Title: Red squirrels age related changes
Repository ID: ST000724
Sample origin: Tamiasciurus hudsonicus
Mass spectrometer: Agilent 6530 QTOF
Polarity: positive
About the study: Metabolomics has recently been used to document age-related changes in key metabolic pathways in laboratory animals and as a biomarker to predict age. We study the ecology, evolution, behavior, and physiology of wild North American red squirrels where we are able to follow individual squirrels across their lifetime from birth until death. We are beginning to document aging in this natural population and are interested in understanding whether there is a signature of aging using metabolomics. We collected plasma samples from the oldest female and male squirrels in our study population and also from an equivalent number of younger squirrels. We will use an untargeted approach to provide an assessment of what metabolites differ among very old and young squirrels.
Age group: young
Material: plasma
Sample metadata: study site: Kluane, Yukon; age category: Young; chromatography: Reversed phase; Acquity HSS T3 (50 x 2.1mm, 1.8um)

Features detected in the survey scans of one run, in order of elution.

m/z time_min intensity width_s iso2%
271.227 21.25 3.7e3 7 -
433.331 21.25 2.9e3 4 -
482.310 21.27 4.3e3 7 -
337.236 21.27 1.5e4 7 -
378.261 21.27 1.2e4 4 -
183.174 21.28 1.0e4 4 -
243.195 21.28 9.1e3 3 -
540.366 21.28 6.6e3 5 -
562.348 21.28 5.3e3 5 -
357.204 21.29 1.8e4 4 -
281.246 21.29 9.4e3 4 -
358.278 21.29 5.4e3 4 -
673.461 21.29 3.6e3 4 -
291.196 21.29 2.8e3 6 -
283.228 21.30 7.0e3 3 -
299.256 21.30 3.9e3 4 -
355.223 21.30 3.2e3 2 -
269.211 21.31 1.3e4 4 -
172.976 21.31 4.9e3 36 -
411.307 21.32 5.2e3 3 -
402.357 21.33 5.6e3 4 -
371.327 21.34 8.8e3 4 -
393.305 21.34 4.9e3 3 -
297.237 21.34 3.9e3 3 -
351.248 21.34 3.4e3 10 -
158.998 21.35 7.3e3 37 -
271.228 21.35 2.9e3 4 -
353.234 21.36 5.4e3 5 -
372.346 21.37 4.9e3 4 -
689.388 21.38 4.2e3 4 -
631.385 21.38 3.0e3 5 21
437.340 21.39 7.8e3 5 10
97.969 21.39 4.1e3 36 -
223.134 21.40 2.6e3 4 -
490.292 21.41 9.2e3 4 -
182.984 21.41 6.2e3 36 -
492.309 21.41 5.3e3 6 -
469.320 21.41 5.3e3 4 -
468.310 21.42 1.6e4 4 -
514.292 21.42 3.1e3 5 -
253.632 21.42 2.6e3 4 -
126.982 21.42 6.5e3 36 -
341.216 21.42 3.0e3 4 -
617.367 21.45 6.4e3 4 15
577.375 21.45 3.7e3 4 17
559.362 21.45 3.1e3 5 -
424.342 21.45 2.7e3 5 -
321.239 21.46 5.3e3 11 -
502.292 21.46 4.7e3 4 -
395.276 21.46 4.4e3 6 -
271.226 21.46 3.4e3 5 -
370.295 21.47 1.5e4 4 -
335.220 21.47 1.4e4 9 -
297.243 21.47 1.4e4 4 -
480.309 21.47 7.1e3 4 -
392.280 21.47 2.9e3 4 -
247.227 21.47 7.1e3 4 -
450.355 21.48 3.4e3 5 -
128.987 21.49 4.2e3 36 -
525.299 21.49 4.0e3 3 -
450.359 21.49 3.1e3 4 -
343.131 21.50 7.0e3 4 -
172.115 21.50 4.3e3 3 -
421.235 21.52 9.0e3 4 -
289.179 21.52 7.4e3 4 -
399.253 21.52 4.0e3 4 -
249.184 21.52 3.7e3 7 -
395.266 21.52 2.9e3 2 -
373.243 21.52 2.8e3 5 -
129.980 21.52 2.8e3 37 -
408.311 21.52 4.1e3 4 -
351.250 21.52 3.9e3 18 -
255.232 21.53 1.5e4 4 -
307.230 21.53 4.0e3 8 -
323.221 21.54 1.0e4 4 -
493.360 21.54 8.3e3 3 -
307.226 21.54 4.2e3 10 -
515.370 21.54 4.1e3 4 -
277.214 21.54 3.5e3 8 -
237.221 21.54 3.3e3 10 -
283.232 21.54 3.0e3 5 -
311.197 21.54 2.6e3 3 -
561.379 21.55 5.3e3 7 -
777.403 21.56 6.9e3 6 -
299.202 21.56 4.6e3 5 -
398.363 21.56 2.9e3 4 -
384.312 21.57 5.0e3 4 -
253.215 21.57 4.6e3 4 -
271.227 21.57 2.8e3 5 -
349.236 21.57 1.1e4 7 -
110.009 21.58 3.6e3 36 -
448.338 21.58 3.4e3 4 -
375.249 21.58 3.1e3 5 -
347.221 21.59 1.8e4 5 -
335.213 21.59 7.3e3 3 -
433.329 21.59 2.8e3 3 -
455.314 21.60 6.3e3 3 -
443.262 21.60 6.3e3 8 -
395.276 21.61 4.3e3 7 -
116.986 21.62 5.9e3 37 -
167.013 21.63 5.8e3 36 -
368.351 21.64 3.8e3 4 -
263.199 21.64 3.0e3 16 -
315.167 21.65 4.0e3 3 -
287.237 21.65 3.5e3 4 -
357.262 21.66 1.4e4 4 -
440.315 21.66 6.7e3 4 -
321.236 21.67 5.6e3 6 -
341.211 21.67 5.8e3 8 -
289.182 21.67 3.3e3 5 -
542.322 21.68 3.1e3 5 -
414.357 21.69 6.2e3 3 -
325.216 21.70 1.2e4 4 -
322.271 21.70 1.2e4 4 -
455.282 21.70 5.4e3 2 -
285.222 21.70 3.2e3 6 -
540.307 21.71 1.3e4 4 -
367.160 21.71 5.8e3 3 -
399.237 21.71 4.1e3 4 -
278.639 21.71 3.1e3 5 -
401.288 21.72 1.3e4 4 -
309.237 21.72 1.1e4 3 -
330.264 21.72 9.8e3 3 -
369.161 21.72 7.0e3 4 -
663.415 21.72 6.4e3 3 15
669.430 21.72 6.3e3 2 22
383.222 21.72 5.7e3 2 -
366.154 21.72 4.5e3 4 -
327.251 21.72 4.5e3 3 -
237.187 21.72 4.2e3 3 -
176.097 21.72 3.8e3 4 -
367.226 21.72 2.9e3 2 -
271.226 21.72 2.9e3 4 -
516.307 21.73 1.1e4 7 -
538.351 21.73 4.7e3 4 -
560.334 21.73 3.9e3 4 -
280.159 21.73 3.0e3 5 -
373.236 21.74 3.7e3 6 -
429.297 21.75 7.9e3 4 -
425.233 21.75 5.4e3 3 -
452.373 21.75 4.8e3 4 -
445.313 21.77 1.2e4 3 -
440.360 21.77 3.1e3 4 -
266.640 21.77 5.1e3 6 -
372.310 21.77 3.4e3 5 -
142.982 21.77 2.7e3 15 -
249.183 21.77 2.7e3 6 -
323.223 21.78 1.7e4 2 -
282.277 21.78 4.4e3 8 -
111.117 21.79 1.6e4 4 -
287.223 21.79 1.1e4 3 -
305.245 21.79 6.1e3 4 -
168.099 21.79 3.0e3 4 -
318.263 21.79 3.0e3 3 -
595.416 21.79 2.6e3 2 -
484.384 21.80 2.9e3 3 -
489.340 21.81 8.6e3 3 -
357.270 21.81 3.5e3 3 -
293.213 21.82 8.0e3 4 -
663.454 21.82 6.7e3 3 -
657.435 21.82 2.8e3 3 -
685.443 21.83 1.1e4 3 -
285.222 21.83 1.1e4 3 -
402.238 21.83 8.1e3 4 -
140.583 21.83 6.7e3 5 -
430.389 21.83 6.5e3 4 -
369.383 21.83 5.9e3 5 -
559.366 21.83 5.6e3 4 -
383.219 21.83 4.6e3 6 -
326.168 21.83 4.3e3 4 -
679.426 21.83 4.1e3 4 -
562.350 21.83 3.6e3 3 -
357.172 21.83 3.2e3 2 -
661.441 21.83 2.9e3 3 -
264.261 21.83 2.7e3 3 -
677.426 21.83 2.7e3 3 -
296.131 21.84 1.6e4 4 -
285.138 21.84 1.5e4 4 -
564.308 21.84 1.2e4 3 -
367.227 21.84 9.1e3 4 -
410.326 21.84 9.0e3 3 -
506.325 21.84 7.8e3 4 -
327.231 21.84 7.2e3 3 -
394.210 21.84 6.8e3 4 -
533.365 21.84 6.2e3 4 -
528.309 21.84 5.5e3 3 -
383.225 21.84 4.4e3 4 -
480.336 21.84 4.2e3 3 -
318.151 21.84 4.2e3 5 -
394.325 21.84 4.0e3 3 -
201.183 21.84 3.8e3 3 -
461.300 21.84 3.4e3 5 -
528.405 21.84 2.9e3 2 -
299.141 21.84 2.7e3 4 -
443.278 21.84 2.7e3 3 -
290.640 21.84 2.6e3 4 -
341.200 21.85 1.5e4 2 -
347.221 21.85 1.5e4 4 -
245.150 21.85 7.2e3 3 -
307.122 21.85 7.0e3 4 -
271.159 21.85 5.6e3 4 -
300.128 21.85 5.5e3 5 -
296.205 21.85 4.8e3 4 -
286.133 21.85 4.4e3 3 -
438.757 21.85 3.5e3 3 -
529.297 21.85 3.4e3 2 -
512.339 21.85 3.1e3 3 -
493.316 21.85 2.7e3 3 -
307.227 21.86 1.4e4 5 -
407.187 21.86 9.1e3 3 -
279.145 21.86 8.2e3 3 -
298.247 21.86 5.7e3 2 -
161.097 21.86 4.0e3 5 -
598.270 21.86 3.5e3 4 -
286.625 21.86 3.0e3 5 -
400.378 21.87 5.7e3 4 -
104.107 21.87 3.5e3 5 -
747.419 21.87 3.3e3 4 -
286.238 21.87 3.0e3 3 -
459.746 21.87 2.7e3 3 -
504.308 21.87 1.7e4 3 -
305.244 21.87 5.1e3 2 -
291.200 21.87 4.9e3 5 -
577.389 21.87 4.3e3 4 -
260.642 21.87 4.2e3 4 -
287.627 21.87 2.9e3 4 -
299.259 21.88 1.4e4 4 -
427.764 21.88 3.1e3 4 -
525.305 21.88 2.8e3 3 -
434.324 21.89 3.8e3 2 -
443.270 21.89 3.0e3 3 -
476.278 21.90 1.8e4 4 -
425.218 21.90 1.2e4 2 -
293.213 21.90 4.5e3 3 -
311.223 21.90 3.7e3 6 -
467.743 21.90 3.0e3 3 -
621.418 21.90 2.7e3 4 -
763.417 21.91 2.8e3 3 -
253.216 21.91 2.6e3 5 -
211.028 21.92 1.7e4 4 -
795.372 21.92 1.7e4 3 22
193.017 21.92 1.5e4 3 -
697.433 21.92 1.4e4 3 -
476.163 21.92 1.2e4 4 47
801.389 21.92 1.1e4 3 -
587.293 21.92 9.8e3 3 -
361.213 21.92 9.2e3 3 -
120.996 21.92 7.9e3 4 -
813.346 21.92 7.5e3 3 51
715.414 21.92 6.5e3 4 -
466.329 21.92 6.3e3 4 -
474.160 21.92 6.0e3 4 -
423.183 21.92 5.9e3 5 -
289.186 21.92 5.8e3 3 -
464.156 21.92 5.4e3 4 -
699.442 21.92 5.4e3 3 -
811.345 21.92 4.5e3 3 -
823.374 21.92 4.4e3 3 -
407.276 21.92 4.4e3 4 -
398.692 21.92 3.9e3 3 -
424.275 21.92 3.7e3 3 -
229.599 21.92 3.3e3 4 -
488.315 21.92 3.0e3 4 -
817.356 21.92 2.9e3 3 -
910.482 21.92 2.8e3 4 -
209.085 21.92 1.3e4 4 -
456.252 21.92 6.1e3 4 -
916.497 21.92 5.2e3 4 -
721.430 21.92 4.3e3 3 -
644.848 21.92 4.0e3 4 -
733.387 21.92 3.4e3 4 59
464.731 21.92 2.7e3 4 -
455.743 21.93 1.2e4 4 -
452.280 21.93 6.9e3 3 -
751.443 21.93 5.1e3 3 -
255.231 21.93 3.4e3 5 -
455.276 21.93 3.3e3 2 -
561.487 21.93 3.0e3 3 -
333.242 21.94 7.3e3 4 -
513.300 21.94 5.1e3 4 -
415.763 21.94 4.2e3 6 -
275.626 21.94 3.6e3 6 -
274.625 21.94 3.2e3 7 -
414.358 21.94 2.8e3 3 -
269.244 21.95 3.1e3 5 -
574.268 21.95 2.7e3 6 -
368.277 21.95 2.6e3 5 -
295.224 21.96 5.7e3 6 -
457.293 21.96 4.7e3 3 -
307.234 21.96 4.3e3 6 -
409.291 21.96 3.5e3 3 -
406.295 21.96 3.0e3 3 -
402.357 21.97 1.8e4 3 -
454.383 21.97 1.3e4 3 -
453.300 21.97 1.2e4 4 -
351.256 21.97 4.0e3 5 -
503.332 21.97 3.6e3 6 -
305.248 21.97 9.1e3 6 -
443.311 21.97 9.1e3 2 -
345.239 21.97 6.2e3 4 -
182.984 21.97 4.1e3 9 -
395.274 21.97 3.1e3 2 -
128.987 21.97 3.0e3 9 -
277.213 21.97 2.9e3 4 -
341.263 21.98 8.8e3 7 -
600.281 21.99 7.0e3 2 -
104.107 21.99 4.5e3 8 -
526.318 21.99 3.4e3 2 -
428.771 21.99 3.3e3 3 -
287.633 22.00 1.5e4 4 -
604.293 22.00 7.7e3 4 17
270.278 22.00 4.8e3 4 -
610.307 22.00 4.5e3 4 -
240.099 22.00 3.6e3 4 -
836.951 22.00 2.7e3 3 -
547.301 22.01 1.3e4 3 -
289.632 22.01 1.1e4 4 -
807.964 22.01 8.2e3 3 -
546.797 22.01 7.0e3 3 -
558.295 22.01 6.1e3 4 -
573.307 22.01 4.8e3 3 -
832.966 22.01 4.3e3 3 -
806.464 22.01 4.1e3 3 -
271.658 22.01 3.7e3 4 -
184.073 22.02 5.7e3 5 -
287.133 22.02 5.3e3 5 -
559.294 22.02 4.0e3 4 -
240.102 22.02 3.6e3 5 -
810.977 22.02 7.0e3 3 -
779.970 22.02 5.1e3 3 -
290.138 22.02 4.5e3 4 -
777.952 22.02 4.4e3 3 -
559.300 22.02 4.3e3 5 -
783.478 22.02 2.9e3 3 -
519.307 22.02 2.6e3 5 -
997.626 22.03 1.4e4 3 -
551.313 22.03 1.3e4 3 -
341.208 22.03 1.1e4 4 -
518.297 22.03 9.7e3 3 -
518.792 22.03 5.1e3 4 -
560.298 22.03 5.0e3 4 -
529.290 22.03 4.9e3 4 -
963.639 22.03 4.2e3 3 -
813.978 22.03 4.1e3 3 -
487.321 22.03 3.7e3 7 -
528.293 22.03 3.1e3 2 -
791.972 22.03 2.8e3 3 -
343.200 22.04 6.5e3 3 -
532.316 22.04 4.9e3 3 -
499.285 22.04 3.9e3 3 -
959.607 22.04 3.8e3 4 -
287.236 22.04 3.8e3 5 -
299.634 22.04 3.5e3 4 -
981.590 22.04 3.4e3 2 45
532.804 22.04 2.8e3 3 -
382.272 22.05 1.6e4 5 -
258.622 22.05 1.3e4 3 -
530.292 22.05 7.2e3 3 -
300.634 22.05 5.7e3 4 -
303.647 22.05 4.2e3 4 -
563.309 22.05 4.1e3 4 -
287.233 22.05 4.0e3 5 -
955.578 22.05 3.2e3 3 -
590.321 22.06 1.2e4 4 -
349.237 22.06 3.0e3 4 -
270.624 22.07 1.1e4 3 -
307.229 22.07 5.4e3 6 -
363.306 22.07 4.7e3 3 -
380.333 22.07 3.7e3 5 -
703.407 22.07 3.1e3 4 -
331.246 22.07 2.9e3 2 -
508.340 22.07 1.0e4 4 -
145.955 22.07 9.3e3 16 17
548.280 22.07 5.3e3 2 -
257.213 22.07 5.1e3 3 -
309.229 22.07 3.4e3 4 -
99.970 22.08 8.0e3 15 -
556.338 22.08 4.0e3 4 -
101.965 22.08 3.5e3 6 -
409.306 22.08 3.5e3 3 -
297.244 22.09 1.6e4 3 -
186.981 22.09 8.9e3 15 15
140.994 22.09 7.7e3 6 -
305.245 22.09 7.4e3 4 -
407.336 22.09 6.9e3 4 -
345.239 22.09 4.6e3 4 -
126.985 22.09 4.3e3 3 -
412.204 22.09 4.2e3 2 -
142.987 22.09 3.6e3 15 -
255.232 22.09 3.3e3 3 -
140.962 22.09 3.3e3 6 -
721.570 22.09 3.1e3 3 -
239.151 22.09 3.0e3 5 -
246.184 22.09 2.8e3 3 -
335.250 22.09 2.7e3 2 -
311.258 22.10 1.4e4 3 -
424.364 22.10 1.3e4 5 -
451.363 22.10 9.7e3 4 -
534.354 22.10 7.3e3 5 -
329.266 22.10 6.1e3 2 -
